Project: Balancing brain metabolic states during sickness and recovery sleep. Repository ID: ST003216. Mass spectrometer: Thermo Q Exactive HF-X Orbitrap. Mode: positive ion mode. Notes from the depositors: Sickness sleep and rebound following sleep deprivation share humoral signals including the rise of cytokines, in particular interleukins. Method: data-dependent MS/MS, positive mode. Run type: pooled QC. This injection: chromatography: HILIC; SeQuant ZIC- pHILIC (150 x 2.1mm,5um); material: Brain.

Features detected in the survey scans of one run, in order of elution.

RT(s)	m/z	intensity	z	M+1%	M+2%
168	99.055	2.9e6	-	-	-
168	74.060	2.1e6	-	-	-
168	135.101	2.9e6	-	-	-
168	139.112	3.2e5	-	-	-
169	79.021	4.1e5	-	-	-
170	158.117	7.2e5	-	-	-
170	230.140	7.0e5	-	-	-
171	102.091	4.4e6	-	-	-
172	125.090	4.0e6	-	-	-
172	239.148	4.5e5	-	-	-
172	356.287	3.2e5	-	-	-
173	210.079	2.7e6	-	-	-
173	76.039	1.0e6	-	-	-
173	221.170	5.8e5	-	-	-
173	647.458	3.7e5	1	55	-
173	383.315	3.6e5	-	-	-
173	192.069	3.6e5	-	-	-
173	113.107	6.3e6	-	-	-
173	132.102	4.2e6	1	7	-
173	166.097	2.7e6	1	11	-
173	136.022	1.6e6	-	-	-
173	207.124	1.4e6	1	17	-
173	284.196	1.4e6	-	-	-
173	488.394	1.1e6	-	-	-
173	327.252	9.2e5	-	-	-
173	94.065	6.2e5	-	-	-
173	208.108	5.0e5	-	-	-
173	256.165	4.8e5	-	-	-
173	122.096	4.6e5	-	-	-
173	276.195	4.3e5	-	-	-
174	110.071	6.4e6	1	3	7
174	99.055	4.9e6	-	-	-
174	111.092	4.1e6	1	3	6
174	101.071	3.9e6	-	-	-
174	165.113	3.2e6	-	-	-
174	136.087	3.0e6	-	-	-
174	163.098	2.6e6	-	-	-
174	140.082	2.0e6	-	-	-
174	149.082	2.0e6	-	-	-
174	113.071	1.7e6	-	-	-
174	106.086	1.6e6	-	-	-
174	99.092	1.5e6	-	-	-
174	114.066	1.2e6	-	-	-
174	95.060	1.1e6	-	-	-
174	100.063	9.2e5	-	-	-
174	180.124	9.1e5	-	-	-
174	126.066	8.2e5	-	-	-
174	175.098	8.1e5	-	-	-
174	179.093	8.1e5	-	-	-
174	161.082	8.1e5	-	-	-
174	202.109	8.0e5	-	-	-
174	134.071	7.9e5	-	-	-
174	181.108	7.8e5	-	-	-
174	188.093	7.5e5	-	-	-
174	119.081	7.2e5	-	-	-
174	148.087	6.5e5	-	-	-
174	155.129	6.5e5	-	-	-
174	154.097	6.3e5	-	-	-
174	231.135	6.2e5	-	-	-
174	480.308	6.1e5	1	34	-
174	313.175	6.1e5	-	-	-
174	107.060	6.0e5	-	-	-
174	193.133	5.9e5	-	-	-
174	108.056	5.6e5	-	-	-
174	127.086	5.5e5	-	-	-
174	138.066	5.2e5	-	-	-
174	152.118	4.9e5	-	-	-
174	87.055	4.8e5	-	-	-
174	86.084	4.3e5	-	-	-
174	183.124	4.3e5	-	-	-
174	215.104	4.2e5	-	-	-
174	129.102	4.0e5	-	-	-
174	206.104	3.9e5	-	-	-
174	96.056	3.9e5	-	-	-
174	120.056	3.8e5	-	-	-
174	180.159	3.7e5	-	-	-
174	155.093	3.7e5	-	-	-
174	125.107	3.5e5	-	-	-
174	100.087	3.3e5	-	-	-
174	191.093	3.3e5	-	-	-
174	129.066	3.3e5	-	-	-
174	255.137	3.2e5	-	-	-
175	151.098	5.6e6	-	-	-
175	176.093	1.6e6	-	-	-
175	139.098	1.3e6	-	-	-
175	103.087	1.3e6	-	-	-
175	81.045	1.2e6	-	-	-
175	400.341	1.0e6	1	34	-
175	70.065	5.9e5	-	-	-
175	231.124	5.3e5	-	-	-
175	526.376	3.2e5	-	-	-
176	167.093	1.1e6	-	-	-
176	398.326	5.6e5	-	-	-
176	522.354	6.3e6	1	28	-
176	524.370	4.9e6	-	-	-
176	130.086	4.6e6	-	-	-
176	196.064	2.8e6	-	-	-
176	203.206	2.6e6	-	-	-
176	185.165	2.2e6	-	-	-
176	378.071	1.6e6	-	-	-
